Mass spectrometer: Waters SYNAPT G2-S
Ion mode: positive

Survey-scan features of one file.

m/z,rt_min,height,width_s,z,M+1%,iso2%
550.431,9.08,1.8e3,25,-,-,-
291.230,9.08,1.7e3,43,-,-,-
391.226,9.08,1.3e3,12,-,-,-
441.321,9.08,1.1e3,20,-,-,-
329.191,9.08,1.0e3,64,-,-,-
174.090,9.08,3.5e2,15,-,-,-
363.249,9.13,1.6e3,15,-,-,-
321.240,9.13,1.3e3,32,-,-,-
438.289,9.13,6.0e2,12,-,-,-
271.154,9.13,5.7e2,48,-,-,-
449.202,9.13,4.7e2,32,-,-,-
309.204,9.21,1.8e3,28,1,27,-
605.421,9.21,1.4e3,15,-,-,-
399.213,9.21,8.0e2,25,-,-,-
349.236,9.21,4.5e2,44,-,-,-
305.246,9.27,1.6e3,21,-,-,-
649.445,9.27,1.3e3,28,-,-,-
533.341,9.27,1.1e3,28,-,-,-
503.333,9.27,6.4e2,24,-,-,-
307.224,9.27,5.2e2,32,-,-,-
531.349,9.27,4.4e2,20,-,-,-
118.065,9.27,4.4e2,207,-,-,-
401.266,9.35,2.5e3,24,-,-,-
677.480,9.35,1.0e3,20,-,-,-
459.307,9.35,8.3e2,13,-,-,-
343.223,9.35,6.8e2,49,-,-,-
195.123,9.35,4.7e2,214,-,-,-
824.658,9.35,4.4e2,35,-,-,-
421.354,9.35,3.7e2,20,-,-,-
283.263,9.41,1.2e3,13,-,-,-
622.471,9.41,9.2e2,25,-,-,-
407.277,9.41,9.0e2,17,-,-,-
367.244,9.41,7.8e2,33,-,-,-
795.532,9.41,6.8e2,17,-,-,-
230.144,9.41,6.4e2,25,-,-,-
415.281,9.41,5.1e2,29,-,-,-
779.552,9.41,4.5e2,25,-,-,-
489.308,9.41,4.2e2,28,-,-,-
134.071,9.41,3.9e2,33,-,-,-
751.509,9.41,3.5e2,28,-,-,-
280.096,9.41,3.0e2,24,-,-,-
557.094,9.49,2.2e3,25,-,-,-
619.438,9.49,1.9e3,49,-,-,-
663.463,9.49,1.7e3,12,-,-,-
707.487,9.49,1.7e3,20,-,-,-
558.095,9.49,1.7e3,15,-,-,-
536.165,9.49,1.5e3,15,-,-,-
114.066,9.49,1.3e3,125,-,-,-
691.493,9.49,1.0e3,57,-,-,-
467.304,9.49,1.0e3,24,-,-,-
138.056,9.49,9.6e2,53,-,-,-
526.430,9.49,9.3e2,25,-,-,-
403.246,9.49,9.1e2,15,-,-,-
647.470,9.49,7.8e2,29,-,-,-
693.456,9.49,7.5e2,28,-,-,-
664.518,9.49,6.7e2,20,-,-,-
577.368,9.49,6.2e2,20,-,-,-
317.208,9.49,5.9e2,37,-,-,-
442.301,9.49,5.4e2,29,-,-,-
482.315,9.49,5.1e2,44,-,-,-
338.341,9.49,4.0e2,57,-,-,-
251.126,9.49,3.0e2,64,-,-,-
747.562,9.49,2.8e2,17,-,-,-
161.107,9.49,2.7e2,42,-,-,-
427.245,9.55,2.6e3,17,-,-,-
371.255,9.55,2.1e3,20,-,-,-
373.233,9.55,2.0e3,25,-,-,-
400.310,9.55,1.3e3,33,-,-,-
443.218,9.55,1.2e3,25,-,-,-
353.136,9.55,8.0e2,15,-,-,-
230.246,9.55,7.3e2,62,-,-,-
735.525,9.55,7.1e2,24,1,72,-
319.261,9.55,6.7e2,32,-,-,-
136.048,9.55,5.9e2,57,-,-,-
283.227,9.55,4.8e2,57,-,-,-
474.316,9.55,4.6e2,20,-,-,-
152.023,9.55,4.0e2,163,-,-,-
365.105,9.55,3.5e2,29,-,-,-
605.406,9.61,1.3e3,29,-,-,-
199.181,9.61,1.2e3,78,-,-,-
187.127,9.61,1.1e3,243,-,-,-
207.111,9.61,7.4e2,267,-,-,-
241.178,9.61,5.6e2,125,-,-,-
221.163,9.61,5.1e2,154,-,-,-
339.158,9.61,3.9e2,102,-,-,-
747.573,9.61,3.8e2,24,-,-,-
313.163,9.61,3.3e2,37,-,-,-
141.067,9.61,3.0e2,52,-,-,-
793.564,9.69,1.6e3,20,-,-,-
252.877,9.69,7.4e2,94,-,-,-
623.378,9.69,6.9e2,29,-,-,-
339.251,9.69,6.5e2,53,-,-,-
335.257,9.69,5.6e2,24,-,-,-
104.071,9.69,5.3e2,158,-,-,-
399.250,9.69,4.9e2,53,-,-,-
240.003,9.69,4.4e2,20,-,-,-
287.146,9.69,3.6e2,33,-,-,-
164.931,9.69,2.8e2,37,-,-,-
362.764,9.69,2.7e2,33,-,-,-
282.222,9.75,1.8e3,33,-,-,-
427.303,9.75,1.1e3,29,-,-,-
446.883,9.75,8.8e2,36,-,-,-
325.235,9.75,8.8e2,20,-,-,-
369.263,9.75,8.0e2,20,-,-,-
595.344,9.75,7.9e2,17,-,-,-
216.837,9.75,7.0e2,138,-,-,-
274.170,9.75,5.8e2,65,-,-,-
136.022,9.75,5.7e2,134,-,-,-
335.219,9.75,4.5e2,49,-,-,-
180.113,9.75,4.0e2,37,-,-,-
171.120,9.75,3.4e2,37,-,-,-
488.871,9.75,3.1e2,57,-,-,-
200.863,9.83,1.5e3,114,-,-,-
171.100,9.83,1.4e3,240,-,-,-
589.426,9.83,1.3e3,20,-,-,-
383.277,9.83,1.1e3,21,-,-,-
545.401,9.83,1.0e3,29,-,-,-
224.030,9.83,1.0e3,207,-,-,-
609.359,9.83,9.1e2,17,-,-,-
353.265,9.83,8.3e2,28,-,-,-
178.134,9.83,3.4e2,36,-,-,-
181.073,9.83,3.4e2,57,-,-,-
633.453,9.89,2.6e3,13,-,-,-
343.132,9.89,1.6e3,42,-,-,-
359.106,9.89,8.7e2,32,-,-,-
268.850,9.89,7.4e2,85,-,-,-
250.178,9.89,7.2e2,62,-,-,-
623.373,9.89,5.2e2,37,-,-,-
749.537,9.89,5.1e2,28,-,-,-
451.303,9.89,4.3e2,25,-,-,-
411.119,9.89,3.6e2,17,-,-,-
153.067,9.89,3.6e2,57,-,-,-
705.497,9.89,3.4e2,24,-,-,-
184.889,9.97,2.3e3,105,-,-,-
327.100,9.97,2.0e3,25,-,-,-
171.150,9.97,1.9e3,248,-,-,-
326.378,9.97,1.2e3,85,-,-,-
637.390,9.97,1.2e3,15,-,-,-
761.574,9.97,6.6e2,53,-,-,-
151.097,9.97,5.8e2,62,-,-,-
351.251,9.97,5.0e2,57,-,-,-
650.847,9.97,4.9e2,37,-,-,-
495.329,9.97,4.4e2,29,-,-,-
333.150,9.97,4.1e2,69,-,-,-
524.365,9.97,3.8e2,37,-,-,-
149.108,9.97,3.0e2,45,-,-,-
336.837,10.03,5.7e2,73,-,-,-
815.706,10.03,4.7e2,97,-,-,-
343.173,10.03,4.4e2,89,-,-,-
517.337,10.03,3.7e2,40,-,-,-
333.335,10.03,3.6e2,138,-,-,-
388.850,10.03,3.3e2,61,-,-,-
235.131,10.03,3.3e2,28,-,-,-
466.317,10.08,2.5e3,12,-,-,-
261.110,10.08,2.2e3,247,-,-,-
166.084,10.08,2.1e3,77,-,-,-
465.319,10.08,2.0e3,17,-,-,-
385.235,10.08,1.7e3,20,-,-,-
441.297,10.08,1.6e3,40,-,-,-
337.105,10.08,1.5e3,162,-,-,-
377.211,10.08,1.1e3,32,-,-,-
236.168,10.08,1.1e3,142,-,-,-
182.058,10.08,1.1e3,97,-,-,-
481.291,10.08,1.0e3,24,-,-,-
421.231,10.08,1.0e3,98,-,-,-
315.178,10.08,9.3e2,74,-,-,-
231.121,10.08,8.5e2,198,-,-,-
350.255,10.08,8.2e2,114,-,-,-
176.119,10.08,7.9e2,40,-,-,-
307.188,10.08,5.4e2,85,-,-,-
579.352,10.08,5.3e2,52,-,-,-
302.079,10.08,5.2e2,175,-,-,-
293.173,10.08,4.4e2,218,-,-,-
685.438,10.08,4.1e2,28,-,-,-
308.209,10.08,3.1e2,48,-,-,-
361.147,10.16,1.5e3,239,-,-,-
457.271,10.16,6.3e2,89,-,-,-
201.111,10.16,5.4e2,97,-,-,-
188.118,10.16,4.2e2,24,-,-,-
329.231,10.16,4.0e2,57,-,-,-
621.273,10.16,3.2e2,61,-,-,-
400.216,10.16,2.8e2,57,-,-,-
284.295,10.22,1.3e3,21,-,-,-
707.470,10.22,6.8e2,28,-,-,-
320.864,10.22,5.8e2,114,-,-,-
593.346,10.22,5.8e2,37,-,-,-
398.241,10.22,5.8e2,170,-,-,-
305.157,10.22,5.3e2,89,-,-,-
456.837,10.22,3.9e2,69,-,-,-
437.206,10.22,3.6e2,69,-,-,-
735.516,10.22,2.9e2,45,-,-,-
339.287,10.30,2.7e3,17,-,-,-
678.442,10.30,1.8e3,37,-,-,-
352.897,10.30,6.8e2,69,-,-,-
789.627,10.30,4.3e2,37,-,-,-
347.130,10.30,4.2e2,102,-,-,-
402.357,10.36,5.3e2,52,-,-,-
611.183,10.36,4.9e2,32,-,-,-
273.130,10.36,4.1e2,28,-,-,-
608.781,10.36,3.2e2,28,-,-,-
128.954,10.36,3.1e2,72,-,-,-
472.813,10.36,3.0e2,37,-,-,-
284.331,10.36,3.0e2,85,-,-,-
565.384,10.44,2.0e3,15,-,-,-
349.271,10.44,1.3e3,12,-,-,-
138.092,10.44,3.2e2,33,-,-,-
134.096,10.44,3.0e2,24,-,-,-
301.075,10.50,1.5e3,243,-,-,-
280.097,10.50,4.0e2,68,-,-,-
577.247,10.50,3.6e2,110,-,-,-
274.098,10.50,3.3e2,44,-,-,-
705.508,10.56,1.2e3,15,-,-,-
213.110,10.56,1.2e3,90,-,-,-
495.306,10.56,6.9e2,32,-,-,-
786.825,10.56,6.2e2,45,-,-,-
427.211,10.56,5.0e2,37,-,-,-
167.118,10.56,4.1e2,113,-,-,-
277.178,10.56,3.5e2,37,-,-,-
192.138,10.56,3.1e2,45,-,-,-
708.808,10.64,4.7e2,82,-,-,-
489.193,10.64,4.3e2,97,-,-,-
240.004,10.64,3.8e2,130,-,-,-
443.185,10.64,3.6e2,28,-,-,-
523.338,10.64,3.6e2,33,-,-,-
277.104,10.64,3.2e2,105,-,-,-
199.096,10.64,3.0e2,45,-,-,-
207.099,10.64,2.9e2,32,-,-,-
485.381,10.69,2.4e3,17,-,-,-
504.845,10.69,5.4e2,118,-,-,-
359.206,10.69,5.1e2,102,-,-,-
473.344,10.69,2.9e2,23,-,-,-
235.130,10.69,2.7e2,40,-,-,-
232.170,10.69,2.7e2,28,-,-,-
124.077,10.69,2.2e2,32,-,-,-
279.094,10.77,1.8e3,215,-,-,-
230.248,10.77,1.4e3,238,-,-,-
148.113,10.77,1.2e3,243,-,-,-
285.203,10.77,6.4e2,81,-,-,-
561.365,10.77,6.4e2,37,-,-,-
137.071,10.77,4.9e2,122,-,-,-
149.108,10.77,4.7e2,73,-,-,-
134.072,10.77,4.1e2,153,-,-,-
720.529,10.77,4.0e2,40,-,-,-
771.606,10.77,3.8e2,40,-,-,-
261.146,10.77,3.7e2,41,-,-,-
272.193,10.77,3.6e2,32,-,-,-
284.825,10.77,3.3e2,41,-,-,-
120.081,10.77,2.7e2,70,-,-,-
125.071,10.83,5.5e2,247,-,-,-
846.699,10.83,5.1e2,48,-,-,-
533.220,10.83,4.9e2,89,-,-,-
747.557,10.83,3.4e2,40,-,-,-
719.535,10.83,3.4e2,32,-,-,-
546.824,10.83,2.6e2,37,-,-,-
216.126,10.91,6.2e2,109,-,-,-
259.152,10.91,5.5e2,20,-,-,-
166.109,10.91,4.2e2,183,-,-,-
653.289,10.91,3.4e2,45,-,-,-
114.092,10.91,3.2e2,57,-,-,-
828.722,10.91,2.7e2,37,-,-,-
360.244,10.97,1.3e3,247,-,-,-
677.466,10.97,6.8e2,41,-,-,-
220.111,10.97,3.9e2,68,-,-,-
249.049,10.97,3.9e2,158,-,-,-
556.859,10.97,3.7e2,52,-,-,-
789.631,10.97,3.7e2,25,-,-,-
299.109,10.97,3.6e2,20,-,-,-
179.118,10.97,3.5e2,52,-,-,-
801.696,10.97,2.5e2,45,-,-,-
582.401,11.03,2.3e3,23,-,-,-
152.119,11.03,5.6e2,125,-,-,-
838.835,11.03,4.3e2,81,-,-,-
164.144,11.03,4.1e2,85,-,-,-
167.080,11.03,3.8e2,53,-,-,-
190.096,11.03,3.6e2,65,-,-,-
438.857,11.03,3.4e2,98,-,-,-
273.095,11.11,1.8e3,247,-,-,-
187.095,11.11,7.9e2,88,-,-,-
147.092,11.11,4.4e2,134,-,-,-
161.108,11.11,4.4e2,88,-,-,-
303.105,11.11,4.4e2,138,-,-,-
258.139,11.11,3.8e2,43,-,-,-
692.833,11.11,3.5e2,41,-,-,-
779.150,11.17,1.5e3,25,-,-,-
666.821,11.17,9.2e2,20,-,-,-
294.939,11.17,6.6e2,65,-,-,-
758.228,11.17,4.8e2,28,-,-,-
663.453,11.17,4.5e2,65,-,-,-
135.092,11.17,4.0e2,102,-,-,-
155.155,11.17,3.4e2,48,-,-,-
675.517,11.17,2.8e2,17,-,-,-
780.150,11.24,1.3e3,25,1,73,44
758.216,11.24,7.5e2,40,1,57,58
640.819,11.24,5.6e2,146,-,-,-
178.135,11.24,5.0e2,93,-,-,-
520.817,11.24,4.4e2,105,-,-,-
691.484,11.24,4.0e2,37,-,-,-
114.893,11.24,3.8e2,56,-,-,-
329.209,11.24,3.1e2,65,-,-,-
199.181,11.30,1.3e3,173,-,-,-
734.812,11.30,7.8e2,25,-,-,-
719.521,11.30,5.9e2,97,-,-,-
514.869,11.30,5.3e2,68,-,-,-
157.084,11.30,5.0e2,203,-,-,-
287.146,11.30,4.7e2,93,-,-,-
151.087,11.30,4.3e2,113,-,-,-
286.951,11.30,3.9e2,92,-,-,-
214.112,11.30,3.4e2,40,-,-,-
259.093,11.30,3.3e2,48,-,-,-
210.085,11.30,2.5e2,48,-,-,-
611.423,11.38,2.1e3,15,2,72,-
608.943,11.38,1.4e3,12,-,-,-
243.121,11.38,1.1e3,134,-,-,-
614.809,11.38,5.2e2,68,-,-,-
770.852,11.38,3.7e2,93,-,-,-
327.382,11.38,3.2e2,45,-,-,-
708.805,11.44,7.1e2,40,-,-,-
455.313,11.44,5.2e2,33,-,-,-
733.538,11.44,4.4e2,101,-,-,-
463.873,11.44,3.4e2,57,-,-,-
130.159,11.44,3.3e2,93,-,-,-
134.097,11.44,2.9e2,85,-,-,-
345.188,11.44,2.3e2,45,-,-,-
367.151,11.50,9.1e2,20,-,-,-
111.092,11.50,9.0e2,215,-,-,-
135.003,11.50,6.6e2,149,-,-,-
175.133,11.50,6.5e2,93,-,-,-
329.229,11.50,6.3e2,36,-,-,-
832.685,11.50,5.8e2,33,-,-,-
385.296,11.50,5.0e2,32,-,-,-
724.781,11.50,5.0e2,108,-,-,-
181.095,11.50,3.8e2,68,-,-,-
270.977,11.50,3.7e2,68,-,-,-
192.175,11.50,2.4e2,32,-,-,-
332.331,11.58,1.3e3,238,-,-,-
382.315,11.58,6.9e2,223,-,-,-
788.590,11.58,5.2e2,65,-,-,-
771.606,11.58,4.6e2,36,-,-,-
829.725,11.58,4.3e2,150,-,-,-
370.868,11.58,4.0e2,133,-,-,-
262.116,11.58,3.4e2,36,-,-,-
204.113,11.58,3.0e2,28,-,-,-
152.107,11.58,2.5e2,28,-,-,-
375.214,11.64,1.7e3,247,-,-,-
137.108,11.64,1.1e3,223,-,-,-
174.082,11.64,6.9e2,76,-,-,-
410.849,11.64,6.3e2,141,-,-,-
802.795,11.64,6.1e2,97,-,-,-
216.129,11.64,5.8e2,163,-,-,-
107.061,11.64,5.3e2,198,-,-,-
260.898,11.64,4.0e2,170,-,-,-
844.782,11.64,3.3e2,85,-,-,-
766.758,11.64,3.3e2,41,-,-,-
188.119,11.64,2.4e2,33,-,-,-
521.380,11.64,2.1e2,25,-,-,-
677.435,11.72,1.7e3,20,-,-,-
640.442,11.72,1.5e3,16,-,-,-
637.961,11.72,1.1e3,16,-,-,-
341.267,11.72,9.0e2,153,-,-,-
258.280,11.72,9.0e2,222,-,-,-
110.072,11.72,8.5e2,122,-,-,-
381.110,11.72,8.4e2,182,-,-,-
274.171,11.72,6.9e2,128,-,-,-
226.159,11.72,5.8e2,157,-,-,-
150.977,11.72,4.5e2,186,-,-,-
150.092,11.72,3.6e2,28,-,-,-
668.617,11.72,3.2e2,80,-,-,-
847.702,11.72,2.8e2,32,-,-,-
179.064,11.77,1.2e3,239,-,-,-
734.809,11.77,6.9e2,78,-,-,-
136.087,11.77,5.0e2,162,-,-,-
171.063,11.77,4.0e2,81,-,-,-
533.219,11.77,3.9e2,85,-,-,-
366.240,11.77,3.1e2,41,-,-,-
473.345,11.77,3.0e2,56,-,-,-
191.029,11.77,2.8e2,68,-,-,-
437.206,11.77,2.6e2,15,-,-,-
184.112,11.77,2.4e2,28,-,-,-
373.121,11.85,1.8e3,49,1,25,-
425.134,11.85,9.7e2,32,-,-,-
331.209,11.85,9.5e2,218,-,-,-
389.095,11.85,7.8e2,23,-,-,-
634.875,11.85,6.6e2,28,-,-,-
702.860,11.85,5.6e2,165,-,-,-
369.297,11.85,5.3e2,73,-,-,-
719.535,11.85,4.9e2,41,-,-,-
745.592,11.85,3.3e2,48,-,-,-
386.842,11.85,2.8e2,60,-,-,-
818.765,11.85,2.6e2,32,-,-,-
125.083,11.91,2.4e3,243,-,-,-
138.103,11.91,1.1e3,218,-,-,-
304.300,11.91,6.7e2,158,-,-,-
229.106,11.91,4.3e2,206,-,-,-
137.071,11.91,3.9e2,85,-,-,-
273.130,11.91,2.8e2,98,-,-,-
123.092,11.97,1.7e3,230,-,-,-
122.097,11.97,1.7e3,227,-,-,-
469.328,11.97,1.2e3,20,-,-,-
271.188,11.97,1.0e3,227,-,-,-
109.076,11.97,7.8e2,239,-,-,-
